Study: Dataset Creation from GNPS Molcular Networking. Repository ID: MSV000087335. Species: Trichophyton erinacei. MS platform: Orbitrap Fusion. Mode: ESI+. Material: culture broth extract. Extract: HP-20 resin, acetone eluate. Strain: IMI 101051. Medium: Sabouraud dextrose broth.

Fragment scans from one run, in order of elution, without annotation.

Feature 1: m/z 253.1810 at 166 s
{"mz_array": [112.0601, 138.0441, 139.0171, 155.0351, 165.1020, 182.1960, 183.1871, 193.2081, 194.1731, 208.1961, 210.1631, 211.1530, 212.1440, 225.1421, 226.1191, 236.0921, 237.0331],
 "intensity_array": [44, 326, 34, 36, 32, 722, 174, 36, 81, 32, 999, 682, 65, 642, 102, 355, 61]}

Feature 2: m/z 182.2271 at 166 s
{"mz_array": [70.0221, 71.0070, 97.0271, 98.0121, 110.0801, 127.1561, 138.1311, 139.1471, 165.1181, 166.1471],
 "intensity_array": [341, 84, 728, 814, 116, 33, 431, 100, 912, 999]}

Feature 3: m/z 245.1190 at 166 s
{"mz_array": [98.0691, 120.1091, 175.0791, 200.1181, 216.1511, 217.1611, 218.1200],
 "intensity_array": [56, 46, 30, 57, 145, 999, 127]}

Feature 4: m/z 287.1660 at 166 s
{"mz_array": [138.0511, 216.1761, 217.1131, 228.1151, 244.1791, 245.1190, 246.0831, 259.1210, 260.1111, 270.1511],
 "intensity_array": [208, 192, 104, 64, 999, 762, 116, 324, 55, 144]}

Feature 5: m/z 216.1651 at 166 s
{"mz_array": [69.9410, 91.0101, 97.0951, 98.0391, 109.1220, 120.0781, 121.0790, 144.1271, 172.1671, 173.0851, 175.1470, 199.1521, 200.1431],
 "intensity_array": [134, 65, 320, 538, 71, 460, 41, 37, 577, 145, 34, 908, 999]}

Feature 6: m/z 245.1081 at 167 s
{"mz_array": [97.0631, 98.0391, 120.1351, 172.0980, 175.0090, 199.0631, 200.1301, 203.0941, 216.2261, 217.0891, 218.0641],
 "intensity_array": [49, 59, 72, 112, 46, 84, 98, 42, 713, 999, 192]}

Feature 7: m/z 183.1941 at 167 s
{"mz_array": [70.0261, 71.0840, 86.1061, 97.1361, 98.0741, 99.0231, 110.0861, 126.9990, 138.1171, 139.1460, 141.0791, 155.0750, 165.1311, 166.0991, 167.0761],
 "intensity_array": [111, 69, 223, 97, 999, 50, 125, 30, 408, 99, 63, 41, 528, 804, 126]}

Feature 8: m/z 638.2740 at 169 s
{"mz_array": [268.1571, 396.1611, 397.1230, 453.2090, 454.1631, 466.1800, 479.2090, 491.2561, 492.1991, 507.1871, 509.3251, 510.1981, 523.1580, 541.1381, 563.2380, 567.2021, 592.2430, 593.2631, 602.1820, 610.3000, 611.3311, 619.2300, 620.2791, 621.2651],
 "intensity_array": [35, 33, 89, 76, 143, 42, 31, 47, 58, 143, 34, 182, 42, 39, 32, 88, 37, 47, 53, 171, 31, 69, 999, 180]}

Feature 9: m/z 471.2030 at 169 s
{"mz_array": [300.1131, 317.1991, 318.1650, 325.1400, 379.1090, 436.1421, 453.3621, 454.1440, 455.1691],
 "intensity_array": [44, 175, 32, 59, 30, 122, 90, 999, 242]}

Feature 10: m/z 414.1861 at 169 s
{"mz_array": [171.0691, 187.0901, 211.1080, 244.1221, 268.1310, 299.1891, 300.0831, 300.9901, 311.2260, 317.0930, 318.1530, 327.1351, 339.1841, 340.1521, 369.1571, 396.1831, 397.1350, 398.0230],
 "intensity_array": [58, 42, 44, 196, 36, 33, 230, 46, 54, 999, 166, 32, 187, 52, 50, 61, 348, 103]}

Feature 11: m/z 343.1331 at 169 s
{"mz_array": [127.1331, 155.0911, 189.1201, 268.1981, 325.1391, 326.0270],
 "intensity_array": [204, 543, 999, 267, 57, 40]}

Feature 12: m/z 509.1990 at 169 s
{"mz_array": [286.1320, 336.9751, 364.1081, 365.2531, 376.1660, 381.0431, 394.1900, 395.2101, 396.3101, 409.2500, 423.3351, 424.2081, 425.1560, 444.0460, 455.2251, 465.9991, 472.0921, 473.1620, 474.1430, 478.9841, 480.1301, 481.3051, 482.1890, 490.1911, 491.2110, 492.1651, 499.3081, 500.8221],
 "intensity_array": [233, 128, 88, 86, 104, 122, 238, 106, 151, 81, 79, 885, 186, 80, 84, 84, 152, 389, 97, 99, 192, 226, 106, 501, 999, 412, 104, 85]}

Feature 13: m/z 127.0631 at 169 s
{"mz_array": [70.0241, 82.0651, 98.0831, 99.0971],
 "intensity_array": [224, 477, 118, 999]}

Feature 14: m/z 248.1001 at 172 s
{"mz_array": [97.0571, 105.1341, 106.0870, 112.0841, 117.1311, 122.0931, 132.0780, 143.0531, 144.1300, 154.9691, 156.0101, 160.0851, 170.0961, 176.1881, 183.0411, 186.0471, 188.0951, 200.0791, 201.0030, 202.0291, 204.0631, 204.9570, 212.0971, 218.1021, 219.0900, 220.1041, 230.2071, 231.0421],
 "intensity_array": [332, 999, 43, 58, 53, 50, 109, 186, 54, 37, 119, 75, 71, 65, 45, 76, 80, 349, 109, 85, 365, 47, 62, 119, 34, 58, 204, 55]}

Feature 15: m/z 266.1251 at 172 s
{"mz_array": [105.1171, 117.1091, 122.1351, 134.1031, 135.0671, 146.1321, 164.1071, 188.0661, 206.1171, 230.0841, 248.1001, 249.0601],
 "intensity_array": [334, 38, 75, 679, 36, 72, 61, 49, 45, 34, 999, 104]}

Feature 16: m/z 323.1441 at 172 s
{"mz_array": [150.1131, 159.9640, 163.0311, 164.1650, 167.0620, 180.0610, 198.2130, 206.1920, 208.1001, 209.1570, 212.0210, 226.0060, 234.1190, 237.2340, 246.9921, 264.1760, 277.1271, 278.1461, 278.9881, 280.3281, 288.1670, 293.1051, 294.1500, 295.1020, 296.1131, 305.1151, 306.0760, 307.0791],
 "intensity_array": [90, 66, 67, 82, 117, 246, 78, 171, 861, 161, 104, 148, 105, 80, 111, 112, 313, 203, 98, 107, 71, 599, 101, 660, 137, 999, 711, 153]}

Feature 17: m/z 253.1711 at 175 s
{"mz_array": [112.1290, 138.0621, 165.0471, 183.1971, 193.0600, 194.0621, 210.1361, 211.1490, 212.1221, 225.1841, 226.2481, 235.1761, 236.1480, 237.1171],
 "intensity_array": [37, 235, 30, 130, 33, 83, 999, 563, 41, 682, 101, 69, 407, 104]}

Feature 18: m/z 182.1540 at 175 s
{"mz_array": [70.0540, 86.0891, 87.1160, 98.1171, 109.0770, 110.0041, 125.0300, 136.0650, 136.9801, 138.1010, 165.1331, 166.2160],
 "intensity_array": [608, 285, 149, 328, 49, 55, 42, 48, 34, 120, 999, 663]}

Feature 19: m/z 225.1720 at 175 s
{"mz_array": [85.0691, 112.1171, 113.1111, 141.0960, 169.0981, 180.1521, 197.1530, 198.1541],
 "intensity_array": [64, 68, 174, 175, 295, 35, 999, 118]}

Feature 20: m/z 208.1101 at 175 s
{"mz_array": [81.0010, 84.1130, 108.9930, 110.0541, 112.0161, 124.0571, 126.1381, 127.0710, 140.0411, 152.0870, 160.9981, 161.9180, 164.1071, 165.1351, 179.0041, 180.1890, 180.9881, 189.0111, 190.1291, 191.0460],
 "intensity_array": [75, 87, 390, 463, 243, 473, 62, 31, 61, 179, 50, 88, 999, 54, 74, 229, 33, 65, 318, 33]}

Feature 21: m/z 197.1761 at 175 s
{"mz_array": [83.0441, 85.0330, 85.9920, 97.9600, 100.0790, 112.0921, 141.0901, 151.1161, 152.1501, 153.1350, 167.9910, 169.0590, 170.0631, 171.0791, 179.0250, 180.0991],
 "intensity_array": [47, 108, 303, 38, 84, 679, 131, 139, 999, 161, 69, 92, 54, 210, 199, 239]}

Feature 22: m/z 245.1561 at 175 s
{"mz_array": [98.0291, 172.1790, 175.0991, 200.0691, 216.2711, 217.1571, 218.1681],
 "intensity_array": [59, 30, 36, 52, 157, 999, 160]}

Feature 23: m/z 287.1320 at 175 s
{"mz_array": [138.0251, 170.1221, 171.0801, 188.0901, 189.0371, 196.1131, 199.1061, 200.0710, 214.1181, 216.1441, 217.0570, 227.0300, 228.0991, 241.0491, 242.1251, 243.1331, 244.1131, 245.1410, 246.0650, 258.1371, 259.1060, 260.0860, 268.0370, 269.1100, 270.0930, 271.0851],
 "intensity_array": [240, 33, 33, 31, 50, 30, 59, 37, 284, 254, 69, 31, 88, 84, 78, 63, 999, 962, 117, 116, 373, 142, 30, 119, 200, 44]}

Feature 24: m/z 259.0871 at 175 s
{"mz_array": [84.0751, 112.1170, 120.1070, 130.0920, 147.0261, 157.0561, 166.9651, 170.0230, 175.0490, 178.9250, 186.1270, 203.0791, 213.9860, 215.1551, 216.2551, 231.1541, 231.9920, 240.1900, 240.9221, 242.0270],
 "intensity_array": [93, 166, 187, 175, 40, 75, 39, 65, 89, 34, 38, 316, 117, 63, 88, 999, 122, 38, 100, 122]}

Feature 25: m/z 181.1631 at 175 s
{"mz_array": [121.0811, 125.0601, 133.0871, 135.0741, 136.1431, 137.1220, 145.1611, 153.0991, 154.0781, 163.0531, 164.0301],
 "intensity_array": [182, 213, 89, 213, 34, 73, 58, 433, 30, 999, 90]}

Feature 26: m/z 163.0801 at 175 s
{"mz_array": [107.0301, 109.1351, 121.0751, 133.1051, 135.1151, 136.1091, 145.0681],
 "intensity_array": [32, 93, 345, 233, 999, 43, 341]}

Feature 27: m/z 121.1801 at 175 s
{"mz_array": [93.9920, 95.0070],
 "intensity_array": [599, 999]}

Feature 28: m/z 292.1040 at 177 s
{"mz_array": [96.9961, 112.0661, 120.0981, 143.0511, 156.0371, 198.1091, 202.1151, 210.1521, 216.1181, 226.1351, 227.0591, 228.0820, 244.1231, 244.9821, 246.1131, 264.1320, 274.0641],
 "intensity_array": [165, 41, 74, 112, 39, 130, 37, 32, 176, 50, 42, 75, 999, 57, 607, 37, 50]}

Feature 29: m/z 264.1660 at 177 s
{"mz_array": [105.0921, 117.0991, 120.0921, 127.0861, 130.0181, 132.0680, 133.0551, 134.1461, 144.1231, 145.0880, 150.0571, 156.0561, 162.1351, 164.1441, 168.0431, 174.1031, 182.0781, 186.0751, 187.0661, 198.0930, 204.1070, 210.1391, 217.1630, 228.1091, 229.0541, 235.0340, 246.1201, 247.0841],
 "intensity_array": [149, 61, 865, 71, 102, 999, 85, 265, 912, 83, 132, 279, 152, 153, 365, 130, 116, 448, 141, 69, 182, 179, 105, 281, 79, 72, 889, 119]}

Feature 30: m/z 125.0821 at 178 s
{"mz_array": [69.9781, 80.0331, 97.0721],
 "intensity_array": [999, 107, 208]}

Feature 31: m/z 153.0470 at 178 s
{"mz_array": [70.0061, 82.0291, 84.0171, 125.0081],
 "intensity_array": [140, 250, 407, 999]}

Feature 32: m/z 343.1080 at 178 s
{"mz_array": [127.0421, 155.0481, 189.0991, 268.0760, 326.1170],
 "intensity_array": [217, 626, 999, 313, 35]}

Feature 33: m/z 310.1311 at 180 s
{"mz_array": [120.1191, 132.1491, 166.0931, 178.1211, 264.1520, 282.1200, 292.1171, 293.0860],
 "intensity_array": [85, 38, 241, 87, 249, 129, 999, 73]}

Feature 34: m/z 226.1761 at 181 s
{"mz_array": [72.0890, 127.0540, 129.0720, 155.0421, 209.1181],
 "intensity_array": [235, 70, 103, 999, 72]}

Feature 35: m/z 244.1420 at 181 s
{"mz_array": [171.1281, 198.0751, 199.0931, 226.0950],
 "intensity_array": [139, 999, 129, 45]}

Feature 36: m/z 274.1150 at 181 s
{"mz_array": [188.0170, 204.1620, 210.1711, 214.1240, 216.1030, 217.0720, 228.0600, 244.0681, 245.9231, 256.1141, 257.0661],
 "intensity_array": [31, 33, 31, 57, 999, 201, 119, 43, 35, 487, 228]}

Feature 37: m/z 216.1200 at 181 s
{"mz_array": [97.0881, 105.0491, 118.0530, 119.0961, 120.1191, 130.1410, 131.1470, 143.0741, 144.0640, 145.1201, 146.1891, 156.1011, 157.0320, 158.0370, 160.1481, 170.1211, 171.0640, 174.1110, 187.0001, 188.0891, 189.0891, 198.0471, 199.1311],
 "intensity_array": [321, 52, 126, 202, 568, 332, 37, 66, 36, 201, 68, 68, 32, 139, 113, 105, 49, 139, 211, 999, 180, 356, 599]}

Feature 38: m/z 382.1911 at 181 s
{"mz_array": [172.0831, 226.0790, 283.1161, 337.1650, 354.2331, 355.1620, 364.1771, 365.1090],
 "intensity_array": [38, 68, 44, 51, 999, 278, 696, 151]}

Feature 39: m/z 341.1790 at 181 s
{"mz_array": [116.0791, 141.1111, 169.1591, 173.0531, 174.1121, 226.1071, 244.0871, 254.2021, 323.1681],
 "intensity_array": [96, 111, 297, 999, 42, 380, 116, 173, 143]}

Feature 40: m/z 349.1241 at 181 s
{"mz_array": [204.0851, 222.1631, 270.0780, 271.0211, 288.1611, 301.1090, 302.0901, 302.9850, 304.1880, 306.2210, 313.0520, 320.2010, 321.1660, 322.1500, 330.1761, 331.1180, 332.0710],
 "intensity_array": [58, 148, 118, 56, 75, 999, 102, 62, 35, 32, 58, 61, 50, 32, 261, 460, 76]}

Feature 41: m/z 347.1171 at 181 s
{"mz_array": [137.0951, 190.0900, 197.0971, 203.1241, 204.1271, 206.1101, 222.0650, 229.0440, 233.1831, 234.0110, 251.0691, 257.2080, 258.0830, 270.0471, 270.8900, 281.1981, 288.0640, 299.0060, 300.1320, 302.1750, 304.1400, 316.1320, 318.2290, 319.1430, 320.0970, 328.2921, 329.1580, 330.0100],
 "intensity_array": [78, 69, 69, 254, 305, 101, 510, 113, 154, 70, 138, 100, 166, 536, 82, 384, 98, 107, 114, 410, 78, 83, 242, 410, 231, 272, 876, 999]}

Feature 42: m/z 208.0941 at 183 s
{"mz_array": [81.0131, 84.0801, 100.0981, 109.0081, 110.1021, 112.0471, 124.1211, 126.0620, 140.0771, 152.1081, 162.0541, 164.0971, 180.1171, 190.0961],
 "intensity_array": [78, 57, 221, 340, 296, 199, 554, 44, 58, 200, 104, 999, 230, 151]}

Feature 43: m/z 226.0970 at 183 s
{"mz_array": [84.0691, 97.0241, 100.0771, 112.1011, 136.0801, 162.0951, 178.1351, 190.1141, 196.1371, 197.1951, 208.1461, 208.9051],
 "intensity_array": [51, 69, 253, 362, 327, 72, 174, 94, 444, 85, 999, 70]}

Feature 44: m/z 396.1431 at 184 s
{"mz_array": [186.0711, 211.1931, 253.0811, 281.9231, 283.1731, 305.1510, 306.1980, 307.2211, 322.1421, 323.1521, 330.9971, 335.1120, 336.2021, 348.1341, 349.0511, 350.0651, 352.1400, 359.0710, 360.2191, 361.1281, 366.1821, 367.2020, 368.0981, 369.2621, 377.1111, 378.1641, 379.1750, 380.2561],
 "intensity_array": [120, 295, 116, 67, 63, 102, 285, 103, 801, 82, 82, 89, 304, 230, 77, 79, 100, 111, 408, 153, 238, 87, 475, 126, 317, 999, 522, 77]}

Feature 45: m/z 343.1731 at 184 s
{"mz_array": [127.1081, 155.0391, 189.1271, 268.1351, 286.2490, 325.2101],
 "intensity_array": [228, 498, 999, 195, 43, 38]}

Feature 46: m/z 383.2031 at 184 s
{"mz_array": [116.0871, 171.2010, 171.9360, 173.1091, 268.1181, 285.0360, 286.0851, 287.1151],
 "intensity_array": [41, 39, 31, 119, 57, 35, 999, 151]}

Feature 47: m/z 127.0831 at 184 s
{"mz_array": [69.9990, 82.0061, 99.1291, 110.0551],
 "intensity_array": [142, 458, 999, 35]}

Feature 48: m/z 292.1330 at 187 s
{"mz_array": [97.0980, 112.0701, 120.1500, 130.0931, 143.0701, 156.0591, 176.0511, 198.0831, 199.0650, 202.1121, 210.0431, 216.1361, 226.0810, 227.0991, 228.1171, 244.0471, 245.0471, 246.1141, 247.0060, 264.1360, 274.0840],
 "intensity_array": [183, 47, 82, 30, 133, 47, 33, 148, 33, 40, 34, 194, 53, 48, 98, 999, 134, 685, 84, 32, 51]}

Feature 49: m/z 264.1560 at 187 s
{"mz_array": [105.0771, 119.9741, 121.0420, 130.0681, 132.0641, 133.0831, 134.1390, 144.1231, 145.1170, 150.0471, 156.0841, 157.0491, 162.1061, 164.1501, 165.1471, 168.0951, 168.9920, 174.1201, 182.0140, 186.1641, 187.0391, 191.9941, 204.0721, 210.1541, 217.0391, 228.0661, 246.1511, 247.0371],
 "intensity_array": [140, 863, 64, 129, 904, 101, 275, 999, 160, 191, 342, 109, 119, 341, 63, 309, 70, 143, 75, 453, 165, 78, 199, 155, 93, 342, 784, 122]}

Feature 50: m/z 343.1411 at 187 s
{"mz_array": [127.1191, 154.9901, 189.1311, 268.1400, 268.8641],
 "intensity_array": [231, 610, 999, 252, 42]}

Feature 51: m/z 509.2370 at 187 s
{"mz_array": [286.1010, 377.2610, 382.4290, 393.0721, 424.1530, 425.1051, 438.2501, 447.2291, 464.1431, 465.0811, 466.0480, 481.1890, 482.1511, 490.1741, 491.1121, 492.1981],
 "intensity_array": [168, 30, 43, 76, 999, 91, 40, 32, 63, 49, 61, 100, 62, 140, 165, 159]}
